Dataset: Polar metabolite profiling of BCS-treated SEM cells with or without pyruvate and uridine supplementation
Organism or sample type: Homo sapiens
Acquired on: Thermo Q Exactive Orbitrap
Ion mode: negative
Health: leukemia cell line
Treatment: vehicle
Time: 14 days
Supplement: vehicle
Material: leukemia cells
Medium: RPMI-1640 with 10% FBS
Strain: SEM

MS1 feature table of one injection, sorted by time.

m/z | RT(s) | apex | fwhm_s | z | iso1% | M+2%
438.991 | 108 | 4.5e5 | 9 | - | - | -
295.137 | 108 | 2.6e5 | 6 | - | - | -
738.509 | 108 | 2.1e5 | 6 | - | - | -
318.980 | 108 | 1.2e5 | 4 | - | - | -
268.982 | 109 | 3.4e5 | 6 | - | - | -
281.248 | 110 | 8.7e5 | 9 | - | - | -
94.114 | 110 | 7.0e5 | 6 | - | - | -
309.153 | 110 | 5.9e5 | 9 | 1 | 31 | -
323.168 | 110 | 5.4e5 | 7 | - | - | -
842.562 | 110 | 4.7e5 | 13 | - | - | -
426.986 | 110 | 4.2e5 | 5 | - | - | -
423.220 | 111 | 4.0e5 | 10 | - | - | -
316.011 | 111 | 2.5e5 | 9 | - | - | -
224.002 | 111 | 1.3e6 | 9 | - | - | -
447.135 | 111 | 1.3e6 | 7 | 1 | 21 | -
275.979 | 111 | 1.2e6 | 7 | - | - | -
391.024 | 111 | 1.2e6 | 9 | 1 | 20 | -
259.984 | 111 | 1.0e6 | 9 | - | - | -
868.577 | 111 | 8.0e5 | 7 | - | - | -
94.753 | 111 | 7.8e5 | 10 | - | - | -
168.966 | 111 | 7.5e5 | 7 | - | - | -
257.989 | 111 | 7.3e5 | 7 | - | - | -
870.592 | 111 | 7.2e5 | 16 | 1 | 53 | -
105.751 | 111 | 7.1e5 | 10 | - | - | -
382.999 | 111 | 7.1e5 | 9 | - | - | -
241.217 | 111 | 7.0e5 | 8 | - | - | -
290.990 | 111 | 6.7e5 | 7 | - | - | -
815.032 | 111 | 6.3e5 | 6 | - | - | -
818.559 | 111 | 6.2e5 | 16 | - | - | -
394.007 | 111 | 5.5e5 | 6 | - | - | -
336.327 | 111 | 4.6e5 | 7 | - | - | -
94.226 | 111 | 4.1e5 | 6 | - | - | -
179.017 | 111 | 3.7e5 | 10 | - | - | -
225.010 | 111 | 3.7e5 | 9 | - | - | -
334.001 | 111 | 3.5e5 | 10 | - | - | -
327.164 | 111 | 2.8e5 | 11 | - | - | -
182.028 | 111 | 2.6e5 | 7 | - | - | -
94.225 | 111 | 2.6e5 | 6 | - | - | -
94.995 | 111 | 2.4e5 | 7 | - | - | -
279.161 | 111 | 2.1e5 | 6 | - | - | -
